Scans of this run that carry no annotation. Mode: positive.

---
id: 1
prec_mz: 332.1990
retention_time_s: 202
data:
  135.118: 21
  149.060: 51
  160.039: 20
  177.051: 24
  203.097: 20
  213.107: 19
  216.107: 38
  233.132: 100
  234.139: 29
  253.083: 21
  262.177: 19
  285.111: 21
  287.139: 22
  332.199: 90

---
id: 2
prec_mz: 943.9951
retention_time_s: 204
data:
  245.148: 77
  331.134: 85
  361.929: 69
  366.113: 63
  385.227: 89
  402.210: 77
  426.144: 67
  432.203: 76
  442.211: 100
  443.042: 61
  492.258: 65
  597.294: 69
  741.441: 83
  940.984: 63

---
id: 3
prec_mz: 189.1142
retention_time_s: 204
data:
  105.966: 6
  115.076: 9
  139.083: 9
  148.058: 8
  153.050: 16
  167.977: 13
  185.059: 12
  189.112: 100

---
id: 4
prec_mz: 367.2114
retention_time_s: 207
data:
  134.064: 59
  181.161: 52
  207.124: 55
  211.090: 65
  212.121: 53
  229.143: 57
  251.121: 52
  304.178: 71
  309.136: 45
  326.020: 43
  332.197: 61
  349.192: 46
  365.133: 100
  365.251: 58

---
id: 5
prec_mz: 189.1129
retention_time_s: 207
data:
  105.068: 22
  134.101: 12
  135.984: 5
  170.082: 14
  171.101: 18
  172.973: 14
  175.086: 12
  189.115: 100

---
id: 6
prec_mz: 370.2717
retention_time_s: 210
data:
  87.103: 30
  129.058: 17
  152.000: 20
  161.133: 18
  206.067: 17
  214.115: 21
  217.008: 17
  224.150: 15
  238.197: 18
  250.101: 18
  257.193: 41
  290.189: 14
  368.184: 17
  370.275: 100

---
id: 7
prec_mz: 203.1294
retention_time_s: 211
data:
  93.068: 19
  121.103: 9
  125.098: 20
  139.106: 17
  158.124: 14
  185.131: 18
  186.108: 14
  203.128: 100

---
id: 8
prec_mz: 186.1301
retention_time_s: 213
data:
  91.054: 29
  97.106: 24
  123.119: 22
  131.036: 28
  131.976: 22
  163.113: 100
  170.054: 22
  172.160: 23
  181.127: 33

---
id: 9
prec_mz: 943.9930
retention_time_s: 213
data:
  116.079: 60
  139.058: 73
  178.051: 57
  223.086: 83
  288.087: 100
  327.116: 64
  342.036: 51
  355.148: 73
  357.143: 58
  413.095: 100
  497.125: 52
  571.313: 57
  854.255: 86
  878.266: 80

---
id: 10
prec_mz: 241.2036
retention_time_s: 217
data:
  95.085: 24
  101.064: 25
  110.068: 24
  123.115: 40
  124.111: 25
  140.145: 24
  171.151: 32
  184.131: 26
  190.137: 26
  205.050: 19
  205.189: 22
  223.096: 23
  223.205: 40
  241.207: 100

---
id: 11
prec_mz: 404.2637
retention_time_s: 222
data:
  110.070: 23
  118.054: 17
  170.016: 19
  171.129: 16
  173.134: 16
  203.070: 18
  209.116: 15
  209.140: 30
  224.161: 15
  244.094: 14
  381.035: 15
  382.181: 19
  402.173: 32
  404.262: 100

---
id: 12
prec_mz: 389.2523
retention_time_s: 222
data:
  171.099: 7
  200.080: 7
  207.099: 8
  207.139: 8
  258.194: 9
  277.218: 7
  305.096: 7
  327.278: 8
  334.225: 7
  352.248: 9
  354.275: 6
  371.239: 7
  387.151: 8
  389.253: 100

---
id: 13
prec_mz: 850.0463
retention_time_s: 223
data:
  231.061: 5
  242.125: 5
  248.917: 6
  299.930: 6
  330.981: 4
  419.955: 4
  433.873: 5
  451.948: 9
  471.999: 5
  675.976: 7
  808.000: 100
  809.008: 23
  810.007: 5
  850.055: 41

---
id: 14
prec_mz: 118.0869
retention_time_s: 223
data:
  83.339: 3
  118.087: 100

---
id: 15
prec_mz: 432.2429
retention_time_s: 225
data:
  139.113: 16
  155.116: 12
  173.127: 24
  179.130: 13
  182.113: 11
  193.126: 12
  239.102: 11
  256.096: 10
  292.245: 12
  300.135: 16
  311.218: 14
  414.251: 12
  416.253: 16
  432.243: 100

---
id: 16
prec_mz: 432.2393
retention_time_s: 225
data:
  105.956: 8
  139.111: 18
  155.129: 9
  173.121: 14
  252.124: 8
  275.200: 11
  286.110: 9
  293.202: 9
  293.226: 9
  311.222: 15
  377.248: 9
  415.236: 8
  430.255: 7
  432.239: 100

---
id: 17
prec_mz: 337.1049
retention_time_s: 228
data:
  85.037: 13
  105.070: 13
  107.083: 21
  120.062: 12
  176.063: 9
  205.058: 11
  208.090: 12
  253.174: 9
  311.187: 10
  315.763: 9
  331.211: 9
  331.238: 11
  335.199: 12
  337.107: 100

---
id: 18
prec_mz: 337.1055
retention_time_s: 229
data:
  120.082: 10
  200.125: 8
  220.169: 9
  223.172: 11
  248.181: 14
  277.181: 8
  290.173: 10
  293.129: 11
  295.083: 8
  301.209: 9
  314.017: 10
  318.173: 10
  335.195: 25
  337.103: 100

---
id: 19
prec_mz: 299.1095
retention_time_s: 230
data:
  121.098: 23
  161.124: 45
  195.068: 24
  223.077: 95
  237.097: 36
  237.148: 74
  257.246: 100
  261.178: 40
  263.238: 69
  268.078: 86
  269.115: 49
  275.271: 50
  281.150: 71
  297.243: 38

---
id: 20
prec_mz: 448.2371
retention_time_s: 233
data:
  85.036: 13
  118.044: 13
  133.092: 15
  167.105: 12
  171.101: 15
  225.110: 13
  247.093: 36
  291.194: 100
  309.205: 41
  310.211: 24
  331.226: 14
  430.231: 20
  431.228: 15
  431.263: 13

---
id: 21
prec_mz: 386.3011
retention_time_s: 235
data:
  102.049: 13
  137.057: 12
  160.129: 11
  161.137: 17
  199.178: 66
  203.179: 12
  227.173: 100
  235.076: 11
  270.156: 13
  273.217: 19
  282.245: 15
  311.229: 11
  318.210: 12
  368.213: 11

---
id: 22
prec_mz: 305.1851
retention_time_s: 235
data:
  97.027: 19
  120.023: 27
  123.110: 25
  177.084: 22
  179.110: 30
  191.168: 18
  201.110: 21
  245.154: 100
  246.155: 50
  259.086: 28
  259.119: 15
  269.242: 18
  286.204: 15
  289.145: 23

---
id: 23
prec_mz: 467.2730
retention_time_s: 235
data:
  121.037: 27
  156.078: 21
  177.123: 27
  210.046: 22
  233.106: 21
  248.138: 20
  351.092: 22
  405.167: 30
  432.279: 19
  434.267: 19
  447.264: 26
  449.274: 23
  465.250: 69
  467.268: 100

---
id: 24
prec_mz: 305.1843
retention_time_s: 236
data:
  125.102: 16
  127.117: 12
  137.064: 19
  167.066: 13
  201.087: 9
  228.906: 8
  229.087: 9
  245.156: 100
  246.156: 34
  258.122: 17
  269.133: 13
  280.071: 9
  285.243: 11
  305.180: 40

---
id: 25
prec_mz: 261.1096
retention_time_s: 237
data:
  151.112: 21
  158.160: 4
  165.047: 14
  165.084: 13
  168.067: 23
  175.126: 19
  220.175: 15
  225.156: 12
  227.155: 12
  227.177: 15
  244.017: 16
  259.157: 12
  261.107: 100

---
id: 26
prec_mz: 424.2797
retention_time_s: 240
data:
  131.065: 12
  156.073: 25
  158.023: 12
  229.190: 11
  230.149: 11
  277.104: 11
  280.177: 17
  309.172: 14
  344.277: 20
  369.268: 14
  402.216: 19
  407.236: 17
  422.295: 17
  424.280: 100

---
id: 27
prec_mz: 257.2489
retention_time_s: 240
data:
  103.074: 38
  127.037: 34
  131.084: 52
  137.098: 35
  177.156: 28
  193.124: 35
  202.088: 22
  212.203: 100
  239.143: 30
  240.191: 10
  254.111: 24

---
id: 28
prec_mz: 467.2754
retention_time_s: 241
data:
  121.045: 9
  139.046: 11
  163.111: 9
  175.072: 9
  233.116: 10
  246.180: 10
  251.122: 20
  255.227: 9
  293.206: 11
  307.152: 10
  449.271: 27
  450.273: 29
  465.259: 21
  467.272: 100

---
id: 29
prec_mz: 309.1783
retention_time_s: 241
data:
  145.102: 10
  158.090: 10
  165.095: 13
  193.101: 11
  201.132: 12
  249.178: 9
  260.045: 11
  273.166: 15
  285.069: 9
  290.200: 10
  292.203: 8
  293.210: 9
  307.148: 29
  309.175: 100

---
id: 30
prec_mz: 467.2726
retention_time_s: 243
data:
  132.084: 11
  192.086: 13
  251.129: 18
  261.111: 21
  293.139: 24
  293.223: 11
  311.222: 13
  402.234: 11
  447.269: 9
  449.256: 11
  450.287: 10
  465.207: 16
  465.269: 14
  467.278: 100

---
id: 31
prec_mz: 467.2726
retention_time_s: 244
data:
  121.041: 95
  201.060: 46
  238.194: 44
  251.122: 66
  252.119: 51
  261.108: 48
  278.180: 56
  298.186: 49
  311.237: 47
  335.223: 50
  389.224: 49
  449.259: 51
  450.265: 51
  465.272: 100

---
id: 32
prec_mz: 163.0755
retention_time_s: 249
data:
  83.087: 18
  105.031: 45
  120.982: 14
  131.052: 20
  139.981: 10
  148.081: 11
  163.077: 100

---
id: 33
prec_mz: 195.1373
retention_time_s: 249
data:
  93.069: 36
  135.046: 11
  151.118: 23
  159.116: 11
  160.125: 16
  171.048: 10
  171.078: 19
  195.140: 100

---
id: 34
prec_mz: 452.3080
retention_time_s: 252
data:
  107.047: 17
  154.072: 19
  156.080: 19
  175.111: 16
  310.174: 24
  317.185: 22
  328.196: 17
  352.167: 18
  375.225: 18
  391.206: 19
  397.101: 18
  406.303: 24
  449.287: 18
  452.311: 100

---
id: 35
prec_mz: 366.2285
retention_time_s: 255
data:
  132.085: 21
  139.053: 19
  245.151: 30
  258.147: 16
  267.156: 21
  274.177: 20
  291.196: 14
  305.242: 13
  309.204: 17
  317.192: 18
  343.175: 15
  364.196: 25
  364.230: 18
  366.225: 100

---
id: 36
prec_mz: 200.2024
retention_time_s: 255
data:
  127.039: 42
  153.092: 37
  183.099: 100
  195.968: 34

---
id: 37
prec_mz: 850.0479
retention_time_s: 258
data:
  167.069: 7
  207.061: 9
  303.149: 7
  339.954: 6
  348.977: 8
  359.953: 8
  431.937: 9
  655.962: 6
  675.984: 13
  676.982: 8
  808.000: 100
  809.000: 16
  809.996: 7
  850.047: 30

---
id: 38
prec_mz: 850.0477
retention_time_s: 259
data:
  207.068: 7
  232.934: 7
  245.932: 8
  297.941: 8
  338.941: 7
  391.935: 7
  431.963: 7
  451.965: 9
  543.963: 7
  675.993: 19
  695.968: 6
  807.996: 100
  808.989: 21
  850.054: 49

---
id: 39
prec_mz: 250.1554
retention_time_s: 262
data:
  161.101: 3
  166.066: 16
  182.083: 5
  183.049: 7
  186.100: 7
  189.134: 12
  204.155: 17
  233.138: 4
  250.155: 100

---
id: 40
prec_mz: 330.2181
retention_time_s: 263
data:
  99.080: 24
  147.115: 24
  161.135: 18
  223.137: 19
  251.168: 20
  277.235: 21
  282.249: 18
  284.212: 29
  293.224: 24
  295.225: 24
  314.264: 20
  328.248: 36
  328.274: 17
  330.219: 100

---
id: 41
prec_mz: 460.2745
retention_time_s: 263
data:
  101.062: 40
  135.116: 26
  161.080: 29
  172.135: 23
  214.086: 30
  251.214: 25
  268.056: 33
  288.162: 70
  319.234: 27
  321.247: 35
  322.257: 30
  443.265: 30
  458.255: 81
  460.269: 100

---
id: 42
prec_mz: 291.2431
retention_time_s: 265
data:
  97.099: 11
  131.038: 7
  155.113: 5
  161.145: 7
  175.150: 7
  231.212: 12
  232.210: 5
  255.156: 7
  256.144: 5
  257.159: 5
  274.227: 8
  275.197: 5
  275.224: 6
  291.244: 100

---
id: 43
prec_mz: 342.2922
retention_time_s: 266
data:
  109.099: 17
  121.098: 14
  139.077: 14
  163.074: 19
  171.102: 13
  193.151: 12
  195.103: 14
  228.123: 23
  249.188: 21
  268.187: 47
  276.082: 13
  324.215: 31
  325.217: 13
  342.288: 100

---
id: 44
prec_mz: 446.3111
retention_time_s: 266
data:
  110.067: 19
  156.077: 100
  168.044: 7
  179.113: 7
  205.080: 10
  212.081: 10
  239.131: 7
  279.045: 7
  376.156: 11
  387.207: 8
  394.271: 6
  400.218: 7
  409.258: 7
  429.247: 8

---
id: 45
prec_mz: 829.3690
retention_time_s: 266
data:
  135.030: 11
  177.038: 7
  237.222: 6
  243.049: 74
  244.050: 18
  255.231: 12
  256.233: 9
  261.063: 13
  377.071: 100
  378.072: 11
  379.082: 6
  395.076: 27
  396.079: 7
  539.117: 6

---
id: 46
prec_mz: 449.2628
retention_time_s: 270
data:
  132.104: 16
  139.052: 12
  179.109: 15
  194.080: 25
  240.163: 11
  292.205: 11
  335.180: 12
  392.254: 14
  412.237: 14
  429.252: 24
  431.301: 13
  433.279: 13
  447.280: 14
  449.265: 100

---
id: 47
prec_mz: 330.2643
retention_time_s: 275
data:
  95.084: 8
  109.100: 8
  149.056: 6
  197.142: 6
  205.129: 7
  211.160: 6
  230.199: 6
  240.233: 6
  243.141: 7
  293.185: 5
  313.203: 6
  314.164: 5
  328.146: 8
  330.266: 100

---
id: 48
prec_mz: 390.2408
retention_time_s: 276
data:
  149.024: 6
  155.107: 12
  157.077: 5
  161.097: 6
  163.114: 7
  265.136: 4
  275.165: 6
  321.254: 4
  329.226: 6
  344.227: 7
  345.240: 7
  346.234: 7
  347.193: 4
  390.239: 100

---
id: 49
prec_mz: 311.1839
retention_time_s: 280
data:
  131.085: 12
  135.120: 6
  141.054: 7
  142.056: 7
  175.104: 8
  187.119: 5
  221.195: 11
  253.134: 5
  275.196: 9
  291.187: 8
  293.216: 16
  295.226: 12
  309.211: 19
  311.181: 100

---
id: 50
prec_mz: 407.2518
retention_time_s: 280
data:
  95.059: 6
  113.033: 6
  121.044: 5
  139.049: 23
  139.070: 6
  159.121: 5
  169.087: 6
  219.176: 5
  241.085: 6
  244.221: 5
  342.176: 7
  391.252: 6
  405.258: 14
  407.257: 100

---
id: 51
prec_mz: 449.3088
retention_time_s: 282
data:
  134.044: 13
  163.072: 15
  175.112: 11
  251.230: 18
  262.145: 12
  269.245: 100
  270.251: 29
  275.155: 14
  287.276: 15
  312.196: 13
  385.170: 11
  399.296: 11
  420.231: 14
  431.303: 13

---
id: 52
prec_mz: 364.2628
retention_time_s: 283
data:
  110.071: 24
  135.115: 8
  156.075: 18
  177.126: 7
  180.119: 8
  195.061: 8
  206.078: 8
  213.175: 8
  273.064: 8
  291.281: 19
  318.246: 7
  318.290: 10
  347.313: 8
  364.260: 100

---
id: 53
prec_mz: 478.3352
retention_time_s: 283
data:
  95.088: 24
  136.064: 16
  139.053: 27
  165.097: 21
  167.105: 18
  178.052: 18
  240.168: 15
  247.129: 27
  322.273: 23
  352.165: 18
  394.304: 21
  424.302: 23
  460.326: 23
  478.337: 100

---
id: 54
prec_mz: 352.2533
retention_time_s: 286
data:
  97.065: 28
  107.073: 31
  128.078: 27
  259.202: 23
  261.218: 24
  266.182: 41
  312.252: 20
  315.192: 23
  333.298: 20
  334.238: 100
  335.253: 28
  336.245: 23
  350.191: 35
  352.255: 76

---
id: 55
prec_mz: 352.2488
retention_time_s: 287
data:
  107.087: 22
  142.050: 25
  161.129: 16
  196.097: 27
  230.138: 22
  233.170: 19
  239.182: 17
  286.201: 15
  334.234: 100
  335.240: 15
  350.207: 23
  350.246: 29
  350.285: 22
  352.254: 61

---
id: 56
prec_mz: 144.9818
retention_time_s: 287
data:
  103.958: 12
  121.967: 56
  122.974: 16
  123.961: 20
  144.984: 100

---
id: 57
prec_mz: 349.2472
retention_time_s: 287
data:
  93.068: 32
  109.099: 26
  113.056: 21
  143.088: 28
  201.122: 31
  234.157: 28
  286.180: 27
  289.210: 35
  330.273: 39
  332.219: 35
  334.234: 28
  347.184: 31
  347.222: 29
  349.249: 100

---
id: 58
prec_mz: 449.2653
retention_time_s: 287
data:
  121.037: 5
  129.044: 4
  154.100: 5
  173.093: 5
  175.072: 5
  189.078: 5
  192.090: 6
  384.217: 4
  413.307: 4
  432.247: 4
  433.241: 5
  447.268: 4
  447.321: 5
  449.266: 100

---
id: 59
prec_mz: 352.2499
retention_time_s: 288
data:
  156.071: 56
  170.086: 81
  213.106: 60
  223.211: 23
  230.200: 62
  231.139: 100
  317.166: 71
  317.209: 64
  335.240: 49
  346.020: 23
  350.234: 84
  350.300: 39

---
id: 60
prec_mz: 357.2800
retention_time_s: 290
data:
  125.093: 23
  159.077: 100
  161.143: 28
  175.158: 27
  200.213: 30
  221.151: 25
  239.181: 24
  254.255: 51
  275.208: 41
  295.226: 25
  337.195: 38
  341.244: 66
  355.265: 26
  355.308: 37

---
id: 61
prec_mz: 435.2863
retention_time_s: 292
data:
  118.084: 11
  139.050: 17
  167.149: 4
  255.237: 8
  291.161: 3
  346.077: 4
  360.076: 5
  376.284: 5
  388.283: 5
  403.111: 14
  404.116: 5
  433.147: 17
  433.249: 4
  435.283: 100

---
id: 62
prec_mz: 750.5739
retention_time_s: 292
data:
  165.127: 6
  250.252: 6
  263.238: 6
  280.266: 26
  281.266: 15
  298.275: 15
  316.286: 100
  317.291: 25
  318.284: 6
  379.245: 5
  386.142: 5
  435.296: 10
  633.409: 5
  716.342: 5

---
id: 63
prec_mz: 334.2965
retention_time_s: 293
data:
  118.089: 14
  121.104: 12
  130.095: 12
  137.130: 15
  141.058: 11
  149.137: 18
  167.106: 15
  189.160: 12
  259.173: 11
  288.229: 21
  289.233: 12
  298.268: 13
  316.285: 20
  334.299: 100

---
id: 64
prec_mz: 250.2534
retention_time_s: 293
data:
  107.090: 21
  109.026: 2
  227.953: 8
  250.255: 100

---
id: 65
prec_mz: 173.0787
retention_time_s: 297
data:
  116.072: 27
  154.773: 5
  173.079: 100

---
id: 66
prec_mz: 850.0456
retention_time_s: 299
data:
  249.903: 6
  316.279: 7
  319.930: 6
  460.982: 6
  523.938: 6
  543.964: 7
  592.040: 6
  625.355: 6
  655.974: 8
  675.956: 7
  675.982: 8
  807.999: 100
  809.004: 25
  850.047: 35

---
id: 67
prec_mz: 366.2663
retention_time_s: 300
data:
  95.085: 3
  110.073: 14
  111.072: 3
  138.135: 2
  156.075: 19
  170.079: 6
  210.110: 4
  224.133: 3
  229.198: 3
  306.239: 3
  320.265: 3
  348.253: 59
  349.258: 7
  366.268: 100

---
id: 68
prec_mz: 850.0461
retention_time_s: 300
data:
  245.935: 7
  299.922: 8
  319.939: 6
  348.969: 6
  460.982: 6
  543.959: 5
  544.970: 8
  563.962: 8
  635.952: 7
  655.984: 6
  675.979: 13
  807.996: 100
  809.019: 19
  850.045: 35

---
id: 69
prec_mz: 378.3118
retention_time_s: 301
data:
  107.083: 16
  110.071: 32
  152.113: 14
  183.148: 13
  185.098: 14
  200.079: 13
  212.205: 16
  261.223: 14
  298.265: 14
  305.304: 42
  307.325: 17
  332.312: 34
  341.242: 21
  378.307: 100

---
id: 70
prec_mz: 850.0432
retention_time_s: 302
data:
  223.095: 6
  227.935: 6
  304.283: 11
  319.949: 6
  340.933: 6
  388.233: 7
  435.267: 7
  451.957: 6
  543.962: 14
  563.970: 12
  675.981: 16
  807.999: 100
  809.020: 19
  850.046: 48

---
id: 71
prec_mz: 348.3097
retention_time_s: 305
data:
  95.079: 68
  111.075: 95
  121.099: 58
  173.112: 52
  219.050: 53
  221.194: 65
  231.156: 83
  265.092: 45
  309.059: 50
  312.290: 47
  327.169: 47
  330.307: 100
  331.177: 53
  346.324: 52

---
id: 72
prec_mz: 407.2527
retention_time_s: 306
data:
  115.109: 5
  117.070: 5
  121.042: 13
  255.133: 5
  286.211: 5
  321.039: 7
  330.205: 5
  331.255: 6
  335.097: 5
  347.244: 5
  389.246: 18
  390.268: 9
  405.229: 4
  407.248: 100

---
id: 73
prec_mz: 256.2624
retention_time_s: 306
data:
  95.091: 10
  135.121: 4
  139.112: 5
  156.077: 7
  159.117: 6
  161.136: 4
  168.150: 4
  191.177: 6
  195.175: 6
  216.873: 5
  217.178: 6
  220.218: 9
  224.184: 6
  256.264: 100

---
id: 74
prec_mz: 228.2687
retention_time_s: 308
data:
  107.088: 16
  111.119: 16
  130.125: 14
  175.116: 13
  180.911: 13
  191.179: 8
  195.136: 27
  209.199: 5
  228.271: 100

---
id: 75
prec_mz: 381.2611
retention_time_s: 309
data:
  159.076: 9
  171.122: 6
  195.172: 6
  199.166: 8
  273.161: 7
  278.201: 7
  280.191: 7
  301.127: 9
  325.086: 8
  357.162: 6
  361.191: 7
  376.312: 6
  379.268: 17
  381.259: 100

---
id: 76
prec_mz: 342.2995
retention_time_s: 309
data:
  85.104: 60
  129.065: 53
  155.104: 54
  169.167: 58
  191.177: 78
  227.195: 58
  240.234: 100
  264.149: 51
  277.221: 93
  278.228: 59
  306.280: 92
  312.205: 57
  325.244: 48
  342.295: 90

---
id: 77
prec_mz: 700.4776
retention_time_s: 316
data:
  123.043: 12
  236.095: 12
  238.249: 23
  241.218: 15
  251.232: 12
  262.212: 11
  268.262: 100
  286.275: 86
  311.127: 14
  333.253: 11
  335.223: 13
  335.297: 10
  353.131: 11
  394.217: 11

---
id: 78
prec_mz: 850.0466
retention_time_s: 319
data:
  216.957: 3
  227.924: 3
  245.935: 4
  248.916: 3
  299.935: 3
  337.949: 3
  563.961: 6
  655.973: 3
  675.979: 15
  676.973: 5
  693.989: 4
  808.004: 100
  808.998: 19
  850.050: 32

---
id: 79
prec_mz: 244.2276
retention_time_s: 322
data:
  81.069: 7
  82.052: 7
  89.063: 8
  97.097: 10
  109.094: 10
  166.165: 10
  209.188: 10
  227.204: 8
  228.210: 5
  244.230: 100

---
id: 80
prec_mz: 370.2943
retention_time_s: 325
data:
  132.067: 37
  171.114: 17
  245.219: 13
  246.229: 14
  249.149: 13
  251.196: 14
  268.263: 100
  280.258: 33
  282.281: 13
  293.207: 13
  323.198: 14
  336.295: 14
  352.280: 30
  370.299: 79

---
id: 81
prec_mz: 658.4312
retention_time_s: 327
data:
  93.057: 2
  242.249: 3
  278.286: 7
  289.276: 2
  306.281: 2
  308.296: 48
  309.298: 7
  326.303: 20
  327.307: 4
  337.112: 3
  339.217: 2
  344.314: 100
  345.320: 22
  385.129: 2

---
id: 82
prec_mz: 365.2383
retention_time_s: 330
data:
  95.087: 86
  102.057: 72
  145.103: 62
  166.163: 82
  191.108: 61
  215.043: 68
  235.091: 64
  240.229: 60
  276.104: 60
  297.110: 69
  302.152: 67
  306.282: 77
  347.235: 67
  363.205: 100

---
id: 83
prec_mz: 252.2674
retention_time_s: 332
data:
  95.084: 4
  137.125: 6
  153.133: 8
  161.133: 6
  175.148: 4
  191.140: 7
  191.176: 4
  193.084: 4
  210.222: 4
  214.025: 7
  217.189: 8
  234.233: 5
  235.207: 11
  252.269: 100

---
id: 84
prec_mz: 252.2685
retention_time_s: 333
data:
  123.120: 14
  139.109: 16
  231.083: 12
  235.198: 8
  235.793: 3
  250.067: 18
  252.271: 100

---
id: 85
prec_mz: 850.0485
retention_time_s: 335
data:
  183.119: 6
  246.920: 11
  282.276: 9
  304.925: 8
  319.935: 7
  328.969: 8
  369.174: 6
  543.992: 7
  563.966: 10
  675.969: 6
  676.973: 6
  807.999: 100
  809.001: 16
  850.049: 36

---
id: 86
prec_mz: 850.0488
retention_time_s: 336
data:
  238.965: 5
  245.943: 15
  250.913: 7
  273.923: 5
  296.985: 5
  420.242: 5
  563.964: 6
  655.963: 5
  675.971: 8
  696.001: 5
  808.000: 100
  808.998: 13
  809.998: 6
  850.051: 36

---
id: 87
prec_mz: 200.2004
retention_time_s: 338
data:
  125.098: 20
  181.151: 8
  182.969: 8
  200.203: 100

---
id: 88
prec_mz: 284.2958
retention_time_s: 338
data:
  96.090: 12
  107.847: 7
  127.037: 26
  152.096: 19
  161.128: 18
  239.180: 19
  240.178: 30
  249.178: 23
  266.279: 100
  267.189: 43
  267.288: 60
  269.203: 18

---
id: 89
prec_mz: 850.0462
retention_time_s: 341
data:
  227.923: 6
  258.965: 4
  285.027: 5
  319.935: 6
  328.971: 5
  411.939: 5
  451.958: 5
  500.999: 4
  543.959: 7
  563.975: 6
  675.982: 16
  808.001: 100
  809.001: 17
  850.054: 30

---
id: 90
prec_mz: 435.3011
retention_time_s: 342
data:
  168.081: 6
  169.085: 10
  170.099: 9
  175.146: 8
  205.098: 12
  231.214: 7
  238.155: 9
  243.111: 14
  279.243: 7
  293.209: 8
  417.266: 12
  418.270: 12
  419.274: 9
  435.302: 100

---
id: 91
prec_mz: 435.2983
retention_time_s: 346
data:
  98.984: 24
  135.084: 25
  137.031: 24
  191.179: 19
  206.198: 22
  241.199: 26
  248.243: 25
  355.087: 20
  400.178: 21
  417.257: 38
  428.183: 20
  433.174: 36
  433.368: 22
  435.292: 100

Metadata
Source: Homo sapiens
Acquired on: maXis
Preparation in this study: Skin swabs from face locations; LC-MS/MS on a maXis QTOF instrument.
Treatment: Colgate facial cleanser
Material: facial skin swab
Time: day 14, 4 hours after use
Data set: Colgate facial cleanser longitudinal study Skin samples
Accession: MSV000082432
